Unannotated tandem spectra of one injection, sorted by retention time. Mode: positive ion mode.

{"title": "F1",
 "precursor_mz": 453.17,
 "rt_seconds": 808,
 "mz_array": [453.17,311.26,239.16,453.23,119.93,160.32,222.18,448.49,238.10,360.14,237.19,312.98,358.75,270.89],
 "intensity_array": [100,10,10,10,7,7,7,6,6,6,6,6,6,6]}

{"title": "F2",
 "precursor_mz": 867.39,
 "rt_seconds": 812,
 "mz_array": [453.17,454.17,455.17,456.17,242.70,173.52,453.07,437.20,457.17,342.58,431.56],
 "intensity_array": [100,22,13,8,4,4,4,4,3,3,3]}

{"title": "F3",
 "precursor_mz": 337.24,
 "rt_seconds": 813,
 "mz_array": [337.23,239.16,319.22,236.09,257.38,119.08,126.17,278.19,58.32,337.18,165.71,244.03,175.00,315.03],
 "intensity_array": [100,11,3,2,2,2,2,2,2,2,2,2,2,2]}

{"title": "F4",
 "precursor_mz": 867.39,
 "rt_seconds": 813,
 "mz_array": [453.17,454.17,455.17,438.20,349.60,424.28,380.86,334.40,734.17,493.65,209.69,451.88,170.99,361.87],
 "intensity_array": [100,21,14,5,5,5,4,4,4,4,4,4,4,4]}

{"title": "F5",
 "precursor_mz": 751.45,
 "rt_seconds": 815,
 "mz_array": [337.23,437.19,338.23,438.20,339.24,749.53,439.22,224.93,200.05,246.30,184.07,415.20,263.52,96.89],
 "intensity_array": [100,33,27,14,7,4,4,4,4,4,3,3,3,3]}

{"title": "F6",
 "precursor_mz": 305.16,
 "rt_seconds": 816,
 "mz_array": [305.16,303.13,302.49,180.89,235.85,229.02,189.11,263.91,305.22,159.78,175.85,199.41,208.88,239.16],
 "intensity_array": [100,10,4,4,4,4,4,4,4,4,4,4,4,4]}

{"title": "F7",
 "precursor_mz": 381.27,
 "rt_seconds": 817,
 "mz_array": [381.26,171.06,379.26,173.07,148.42,381.16,248.31,381.36,85.19,317.21,295.86,89.78,317.42,151.04],
 "intensity_array": [100,12,5,4,4,4,4,4,4,4,3,3,3,3]}

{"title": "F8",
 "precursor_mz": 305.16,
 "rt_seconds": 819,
 "mz_array": [305.16,303.13,200.00,98.54,108.98,257.03,86.41,136.04,284.35,285.03,150.05,133.61,221.96,275.03],
 "intensity_array": [100,45,6,6,6,5,5,5,5,5,5,5,5,5]}

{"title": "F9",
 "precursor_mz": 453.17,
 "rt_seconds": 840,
 "mz_array": [453.17,411.72,427.66,378.85,173.08,432.77,239.17,207.02,287.68,366.90,395.26,303.05,421.51,235.90],
 "intensity_array": [100,8,8,7,7,7,7,7,7,7,7,6,6,6]}

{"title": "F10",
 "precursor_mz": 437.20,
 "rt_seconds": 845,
 "mz_array": [437.19,437.41,435.38,147.08,333.17,405.02,194.14,319.31,422.38,119.99,387.93,435.33,376.02,286.78],
 "intensity_array": [100,11,10,9,9,9,9,9,9,8,8,8,7,7]}

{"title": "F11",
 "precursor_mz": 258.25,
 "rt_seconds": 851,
 "mz_array": [258.24,240.23,223.94,84.16,236.59,186.93,193.12,256.26,117.23,172.32,53.93,175.93,242.22,174.05],
 "intensity_array": [100,69,34,33,31,30,28,28,27,27,26,26,26,26]}

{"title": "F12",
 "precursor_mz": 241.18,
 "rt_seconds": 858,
 "mz_array": [241.18,239.16,159.00,60.63,216.93,241.01,172.92,180.18,140.30,212.38,174.74,85.42,124.03,87.33],
 "intensity_array": [100,12,3,3,3,3,3,3,3,3,3,3,3,3]}

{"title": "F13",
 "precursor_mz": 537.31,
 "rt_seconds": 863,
 "mz_array": [537.30,255.18,220.64,499.20,424.30,475.77,506.23,397.09,339.09,344.06,246.93,350.09,303.14,337.22],
 "intensity_array": [100,13,10,10,8,8,8,8,8,7,7,7,7,7]}

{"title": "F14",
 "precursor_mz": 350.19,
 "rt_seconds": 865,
 "mz_array": [350.18,261.22,350.28,132.78,269.63,331.67,292.97,185.09,277.63,331.25,252.19,252.23,163.14,67.30],
 "intensity_array": [100,58,57,31,27,27,26,26,26,25,24,23,22,22]}

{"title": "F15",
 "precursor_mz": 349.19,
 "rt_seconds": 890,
 "mz_array": [349.18,251.16,304.55,169.84,284.48,238.17,349.27,293.22,289.14,174.65,266.16,317.10,331.80,242.40],
 "intensity_array": [100,15,11,9,9,9,8,8,8,7,7,7,7,6]}

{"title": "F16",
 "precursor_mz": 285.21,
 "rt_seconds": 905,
 "mz_array": [285.20,104.84,248.40,178.12,189.56,121.85,123.77,208.03,225.22,237.19,75.37,192.53,164.04,85.52],
 "intensity_array": [100,6,5,5,5,5,5,5,5,5,4,4,4,4]}

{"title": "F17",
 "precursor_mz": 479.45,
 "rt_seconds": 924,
 "mz_array": [479.44,461.43,421.36,321.32,462.43,322.33,422.37,227.15,423.36,463.43,424.37,477.42,477.33,125.10],
 "intensity_array": [100,14,10,8,8,5,5,4,4,4,4,3,3,3]}

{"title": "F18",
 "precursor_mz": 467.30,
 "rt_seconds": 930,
 "mz_array": [467.30,467.36,464.44,369.15,361.77,467.18,333.83,465.26,142.16,182.49,465.41,367.89,314.11,392.74],
 "intensity_array": [100,17,12,11,10,10,9,9,9,9,9,8,8,8]}

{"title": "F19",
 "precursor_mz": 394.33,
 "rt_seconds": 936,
 "mz_array": [394.33,394.21,392.31,394.11,134.10,394.48,81.20,147.68,346.76,233.46,313.94,257.09,375.34,135.12],
 "intensity_array": [100,13,11,8,7,7,7,7,7,7,7,7,7,6]}

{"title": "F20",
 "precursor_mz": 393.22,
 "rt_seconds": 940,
 "mz_array": [393.21,393.32,393.28,391.29,120.72,325.79,81.74,305.14,377.23,391.07,176.61,199.13,269.18,349.68],
 "intensity_array": [100,18,15,13,11,10,9,8,8,8,8,8,8,7]}

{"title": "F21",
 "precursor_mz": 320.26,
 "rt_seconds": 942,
 "mz_array": [320.25,259.16,277.10,318.32,246.01,199.16,308.44,120.97,171.10,319.95,196.64,199.00,281.14,301.57],
 "intensity_array": [100,9,8,7,7,6,6,6,5,5,5,5,5,5]}

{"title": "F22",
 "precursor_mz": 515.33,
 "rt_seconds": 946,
 "mz_array": [515.32,515.41,55.10,513.14,226.18,485.30,253.17,513.19,473.92,456.43,513.41,128.95,444.98,477.32],
 "intensity_array": [100,13,9,8,8,7,7,7,7,6,6,6,6,6]}

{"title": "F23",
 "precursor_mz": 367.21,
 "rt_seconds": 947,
 "mz_array": [367.21,365.16,335.30,124.27,58.46,352.32,367.28,152.60,301.14,211.21,90.93,119.09,107.99,317.28],
 "intensity_array": [100,10,9,8,8,8,8,8,8,7,7,7,7,7]}

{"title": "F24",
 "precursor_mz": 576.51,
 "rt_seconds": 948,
 "mz_array": [301.14,576.50,135.00,298.31,302.14,287.22,518.34,222.86,226.96,309.20,212.35,437.23,489.42,576.75],
 "intensity_array": [100,23,16,15,14,11,11,11,11,11,10,10,10,10]}

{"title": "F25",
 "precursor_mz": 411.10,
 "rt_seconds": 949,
 "mz_array": [411.09,408.31,225.09,309.24,145.97,410.77,278.18,406.72,163.85,221.17,315.15,365.84,160.82,236.17],
 "intensity_array": [100,18,11,10,9,9,8,8,7,7,7,7,7,7]}

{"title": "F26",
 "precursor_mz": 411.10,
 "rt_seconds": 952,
 "mz_array": [411.09,411.15,244.01,290.85,389.72,411.20,374.30,213.25,173.08,208.92,378.01,84.88,269.27,325.51],
 "intensity_array": [100,5,5,5,4,4,4,4,4,4,4,4,4,4]}

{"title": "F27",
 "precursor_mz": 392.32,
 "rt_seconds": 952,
 "mz_array": [392.31,300.06,225.06,226.04,390.30,186.78,201.16,217.10,56.84,105.02,199.34,227.03,377.68,253.16],
 "intensity_array": [100,26,17,16,16,14,13,12,12,12,12,12,12,11]}

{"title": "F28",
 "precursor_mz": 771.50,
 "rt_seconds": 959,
 "mz_array": [771.48,634.90,302.98,358.16,490.19,651.19,311.20,381.26,495.28,769.47,443.25,631.53,193.12,262.90],
 "intensity_array": [100,13,9,9,9,9,8,8,8,8,8,8,8,7]}

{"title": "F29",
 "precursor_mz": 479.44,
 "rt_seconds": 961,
 "mz_array": [479.44,461.43,421.37,462.43,125.11,424.37,227.15,184.10,455.27,131.09,441.31,136.17,255.95,225.14],
 "intensity_array": [100,67,19,14,13,10,8,8,8,8,8,7,7,7]}

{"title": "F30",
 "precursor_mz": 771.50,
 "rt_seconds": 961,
 "mz_array": [771.49,454.13,753.17,713.93,281.89,281.02,748.36,767.53,534.88,769.00,375.31,565.14,541.80,252.87],
 "intensity_array": [100,13,13,12,12,11,11,11,11,10,10,10,9,9]}

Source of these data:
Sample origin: Peltigera hymenina (lichen)
MS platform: maXis
Study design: Surface scrapes from 110 spots of a single Peltigera lichen piece were extracted and analysed by LC-MS/MS to map small molecules and assign them to the microbial producers. The runs are spatial samples of one specimen, with no treatment groups.
Preparation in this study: Lichen surface scraped with a needle, extracted with organic solvent (50:50 acetonitrile/water), analysed by UHPLC on a C18 column with Maxis Q-TOF, positive ESI, data-dependent MS/MS.
Sample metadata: material: lichen surface scrape; extract: 50:50 acetonitrile/water; method: UHPLC C18, Maxis Q-TOF, positive ESI
Dataset: Peltigera sp Lichen Average Surface Scrape
Repository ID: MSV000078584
